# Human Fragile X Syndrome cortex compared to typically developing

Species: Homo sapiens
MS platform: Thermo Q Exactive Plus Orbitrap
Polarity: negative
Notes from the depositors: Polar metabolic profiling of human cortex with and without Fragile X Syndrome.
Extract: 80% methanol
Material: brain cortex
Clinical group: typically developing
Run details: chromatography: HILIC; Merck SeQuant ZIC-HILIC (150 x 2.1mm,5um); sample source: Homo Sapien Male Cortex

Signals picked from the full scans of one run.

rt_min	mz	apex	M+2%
9.52	402.995	7.6e4	-
9.52	240.019	5.9e4	-
9.54	209.030	9.7e4	-
9.54	114.935	4.7e4	-
9.54	127.075	4.4e4	-
9.54	479.871	4.1e4	-
9.56	219.978	1.4e5	-
9.56	194.936	9.5e4	-
9.56	270.094	7.2e4	-
9.56	189.131	3.6e4	-
9.59	185.118	5.8e4	-
9.59	382.136	5.5e4	-
9.59	433.943	5.4e4	-
9.59	307.007	5.4e4	-
9.59	264.066	5.3e4	-
9.59	223.028	5.1e4	-
9.59	93.016	4.7e4	-
9.59	288.997	3.9e4	-
9.59	100.039	3.9e4	-
9.59	367.068	7.8e4	-
9.59	531.920	5.4e4	-
9.61	121.028	2.6e5	-
9.61	96.999	1.1e5	-
9.61	209.012	6.6e4	-
9.61	112.984	5.8e4	-
9.61	335.966	5.4e4	-
9.61	480.113	5.0e4	-
9.62	457.889	2.0e5	-
9.64	176.927	1.8e5	-
9.64	135.944	7.1e4	-
9.64	555.866	6.3e4	-
9.64	343.091	4.2e4	-
9.64	239.034	3.9e4	-
9.66	390.901	2.6e5	-
9.66	96.978	9.1e4	-
9.66	140.976	6.3e4	-
9.66	246.118	5.6e4	-
9.68	96.959	2.9e5	-
9.68	78.960	2.5e5	-
9.68	78.951	1.3e5	-
9.68	96.977	7.8e4	-
9.68	152.926	7.7e4	-
9.68	194.918	5.4e4	-
9.68	238.899	4.2e4	-
9.71	610.801	1.6e5	-
9.71	78.980	1.2e5	-
9.71	217.119	1.1e5	-
9.71	298.859	1.1e5	-
9.71	185.154	7.2e4	-
9.71	420.022	6.3e4	-
9.71	442.053	5.6e4	-
9.71	586.855	5.1e4	-
9.71	160.929	4.2e4	-
9.71	554.779	7.4e4	-
9.73	198.917	2.3e5	-
9.73	436.828	1.8e5	-
9.73	207.044	1.5e5	-
9.73	412.882	1.5e5	-
9.73	216.916	8.2e4	-
9.73	231.135	7.7e4	-
9.73	219.062	7.6e4	-
9.73	474.813	7.3e4	-
9.73	232.902	7.0e4	-
9.73	156.935	6.6e4	-
9.73	314.893	6.6e4	-
9.73	732.723	6.3e4	-
9.73	330.880	5.8e4	-
9.73	266.088	4.7e4	-
9.73	337.847	4.6e4	-
9.73	256.910	3.8e4	-
9.76	78.961	2.2e5	-
9.76	129.091	1.9e5	-
9.76	118.950	1.4e5	-
9.76	78.935	1.3e5	-
9.76	164.071	1.3e5	-
9.76	78.950	1.2e5	-
9.76	513.823	1.0e5	-
9.76	634.746	8.5e4	-
9.76	514.825	8.5e4	-
9.76	154.086	6.2e4	-
9.76	175.115	5.4e4	-
9.76	601.139	4.7e4	-
9.76	380.945	3.7e4	-
9.78	412.870	1.7e5	23
9.78	131.034	1.4e5	-
9.78	552.959	1.0e5	-
9.78	133.007	9.3e4	-
9.78	308.058	9.0e4	-
9.78	426.819	7.2e4	-
9.78	652.757	7.1e4	37
9.78	534.805	6.3e4	-
9.78	78.964	5.9e4	-
9.78	472.934	5.2e4	-
9.78	296.895	4.1e4	-
9.78	388.822	3.7e4	-
9.80	80.962	3.4e5	-
9.80	109.040	2.5e5	-
9.80	145.050	1.6e5	-
9.80	90.008	1.5e5	-
9.80	131.090	1.2e5	-
9.80	488.878	9.8e4	-
9.80	235.076	8.1e4	-
9.80	110.035	7.6e4	-
9.80	103.002	5.7e4	-
9.80	213.078	5.7e4	-
9.80	376.952	5.0e4	-
9.80	177.011	4.9e4	-
9.80	110.999	4.5e4	-
9.80	206.163	4.1e4	-
9.80	478.922	4.1e4	-
9.80	86.023	3.7e4	-
9.83	96.972	3.7e5	-
9.83	120.011	1.5e5	-
9.83	136.949	1.3e5	-
9.83	398.886	1.1e5	-
9.83	374.957	9.4e4	-
9.83	222.058	6.0e4	-
9.83	153.091	5.2e4	-
9.83	194.996	3.8e4	-
9.83	250.145	3.7e4	-
9.85	134.027	2.6e5	-
9.85	71.012	2.0e5	-
9.85	133.008	1.3e5	-
9.85	210.007	5.5e4	-
9.85	194.858	3.8e4	-
9.87	121.028	3.0e5	-
9.87	194.937	1.4e5	-
9.87	194.939	9.0e4	-
9.87	294.928	6.8e4	-
9.87	232.990	6.4e4	-
9.87	133.029	5.8e4	-
9.87	278.975	5.0e4	-
9.87	341.019	4.5e4	-
9.87	321.033	4.3e4	-
9.90	446.057	1.1e5	-
9.90	152.995	7.9e4	-
9.90	243.042	6.2e4	-
9.90	224.059	3.9e4	-
9.90	615.923	6.5e4	-
9.90	431.037	3.8e4	-
9.92	135.017	2.5e5	-
9.92	182.996	1.2e5	-
9.92	409.146	8.5e4	-
9.92	517.946	7.7e4	-
9.92	276.980	6.9e4	-
9.92	96.977	6.2e4	-
9.92	237.980	5.6e4	-
9.92	312.978	5.4e4	-
9.92	264.952	5.0e4	-
9.92	266.968	4.9e4	-
9.92	159.102	4.8e4	-
9.92	172.957	4.7e4	-
9.93	275.022	2.4e5	-
9.93	238.977	1.7e5	-
9.93	494.001	1.4e5	-
9.93	423.162	1.0e5	-
9.95	325.184	3.3e5	-
9.95	194.955	1.2e5	-
9.95	72.992	1.1e5	-
9.95	312.172	7.2e4	-
9.95	394.846	7.2e4	-
9.95	437.177	6.2e4	-
9.95	177.940	5.4e4	-
9.95	92.024	4.5e4	-
9.95	496.933	4.7e4	-
9.95	613.961	4.6e4	-
9.97	387.010	3.1e5	-
9.97	357.000	2.4e5	-
9.97	71.012	2.4e5	-
9.97	314.880	2.2e5	-
9.97	96.972	2.0e5	-
9.97	96.959	1.6e5	-
9.97	145.051	1.5e5	-
9.97	78.955	1.1e5	-
9.97	133.009	1.1e5	-
9.97	396.023	6.9e4	-
9.97	268.984	5.8e4	-
9.97	96.975	5.8e4	-
9.97	695.077	5.4e4	-
9.97	107.049	4.1e4	-
9.97	196.894	3.7e4	-
9.97	398.956	2.0e5	-
9.97	255.913	1.1e5	-
9.97	296.870	9.7e4	-
9.97	449.078	6.6e4	-
9.97	485.082	5.1e4	-
9.97	336.886	4.3e4	-
9.99	402.995	3.5e5	3
9.99	311.169	3.4e5	-
9.99	121.040	2.1e5	-
9.99	189.003	1.7e5	-
9.99	170.996	1.6e5	-
9.99	287.029	1.5e5	-
9.99	297.153	1.5e5	-
9.99	96.008	1.2e5	-
9.99	369.977	1.2e5	-
9.99	316.954	1.0e5	-
9.99	199.001	8.3e4	-
9.99	256.910	7.9e4	-
9.99	506.992	6.1e4	-
